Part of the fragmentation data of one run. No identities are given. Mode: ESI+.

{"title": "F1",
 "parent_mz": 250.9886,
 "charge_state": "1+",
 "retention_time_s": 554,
 "peak_mz": [196.9665, 223.9765, 250.9874],
 "RelativeIntensity": [4, 100, 67]}

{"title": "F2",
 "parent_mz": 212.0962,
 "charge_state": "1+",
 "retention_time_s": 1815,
 "peak_mz": [41.0368, 45.0316, 46.0633, 58.0634, 59.0473, 72.0789, 90.0896, 123.0091, 168.0669, 212.0931],
 "RelativeIntensity": [12, 6, 6, 8, 9, 27, 37, 37, 16, 100]}

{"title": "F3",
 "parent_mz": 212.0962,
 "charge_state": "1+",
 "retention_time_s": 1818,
 "peak_mz": [41.0368, 46.0632, 58.0634, 59.0472, 72.0789, 88.0735, 90.0894, 123.0089, 168.0668, 212.0930],
 "RelativeIntensity": [16, 5, 13, 11, 28, 4, 39, 36, 20, 100]}

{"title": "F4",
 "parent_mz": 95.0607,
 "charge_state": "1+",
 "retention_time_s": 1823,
 "peak_mz": [40.0141, 41.0366, 42.0317, 54.0316, 66.0317, 67.0512, 68.0478, 69.0437, 78.0305, 95.0583],
 "RelativeIntensity": [5, 11, 100, 50, 9, 12, 72, 5, 5, 66]}

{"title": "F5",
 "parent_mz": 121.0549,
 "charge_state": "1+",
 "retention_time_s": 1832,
 "peak_mz": [52.0155, 67.0264, 77.0359, 91.0514, 93.0671, 94.0371, 103.0511],
 "RelativeIntensity": [7, 24, 37, 12, 3, 100, 15]}

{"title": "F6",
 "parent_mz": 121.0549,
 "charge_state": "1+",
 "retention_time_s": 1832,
 "peak_mz": [40.0156, 43.0264, 51.0203, 52.0156, 65.0358, 67.0264, 77.0105, 77.0357, 94.0371],
 "RelativeIntensity": [35, 4, 21, 21, 5, 100, 4, 15, 26]}

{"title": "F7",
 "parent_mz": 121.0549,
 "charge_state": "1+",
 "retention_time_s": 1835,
 "peak_mz": [52.0153, 65.0358, 67.0262, 77.0358, 91.0511, 93.0661, 94.0369, 103.0507],
 "RelativeIntensity": [7, 3, 26, 45, 14, 4, 100, 15]}

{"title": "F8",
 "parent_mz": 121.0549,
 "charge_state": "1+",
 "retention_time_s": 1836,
 "peak_mz": [40.0155, 43.0262, 51.0203, 52.0155, 65.0359, 67.0263, 77.0102, 77.0356, 94.0368],
 "RelativeIntensity": [36, 3, 23, 21, 6, 100, 4, 14, 29]}

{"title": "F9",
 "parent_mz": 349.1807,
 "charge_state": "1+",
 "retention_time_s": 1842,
 "peak_mz": [41.0352, 46.0619, 58.0614, 59.0453, 72.0773, 90.0874, 123.0070, 168.0643, 212.0907],
 "RelativeIntensity": [11, 5, 8, 6, 24, 34, 29, 10, 100]}

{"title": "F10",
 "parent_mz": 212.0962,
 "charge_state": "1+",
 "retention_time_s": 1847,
 "peak_mz": [41.0351, 45.0300, 46.0618, 58.0617, 59.0460, 72.0771, 88.0718, 90.0875, 123.0068, 168.0643],
 "RelativeIntensity": [32, 13, 14, 24, 22, 66, 8, 100, 91, 42]}

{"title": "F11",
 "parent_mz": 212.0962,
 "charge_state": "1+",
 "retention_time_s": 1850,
 "peak_mz": [41.0356, 45.0302, 46.0622, 58.0619, 59.0459, 72.0773, 88.0719, 90.0878, 123.0073, 168.0649],
 "RelativeIntensity": [38, 15, 19, 27, 26, 60, 9, 97, 100, 47]}

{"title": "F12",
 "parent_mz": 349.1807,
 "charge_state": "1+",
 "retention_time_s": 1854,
 "peak_mz": [41.0347, 46.0617, 58.0617, 59.0448, 72.0766, 88.0716, 90.0872, 123.0058, 168.0642, 212.0902],
 "RelativeIntensity": [12, 6, 14, 10, 31, 4, 34, 36, 16, 100]}

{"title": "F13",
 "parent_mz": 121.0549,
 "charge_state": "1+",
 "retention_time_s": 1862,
 "peak_mz": [51.0193, 52.0146, 67.0255, 77.0349, 91.0502, 93.0656, 94.0360, 103.0499],
 "RelativeIntensity": [3, 7, 26, 49, 14, 4, 100, 18]}

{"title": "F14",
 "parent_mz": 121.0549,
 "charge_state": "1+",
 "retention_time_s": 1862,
 "peak_mz": [40.0148, 43.0259, 51.0194, 52.0144, 65.0352, 67.0254, 77.0098, 77.0346, 94.0361],
 "RelativeIntensity": [36, 4, 29, 17, 7, 100, 3, 18, 31]}

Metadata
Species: Mus musculus
Mass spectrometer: Agilent 6545 series quadrupole
Run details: time: day 9; mouse group: B; material: feces; strain: C57BL/6
Project: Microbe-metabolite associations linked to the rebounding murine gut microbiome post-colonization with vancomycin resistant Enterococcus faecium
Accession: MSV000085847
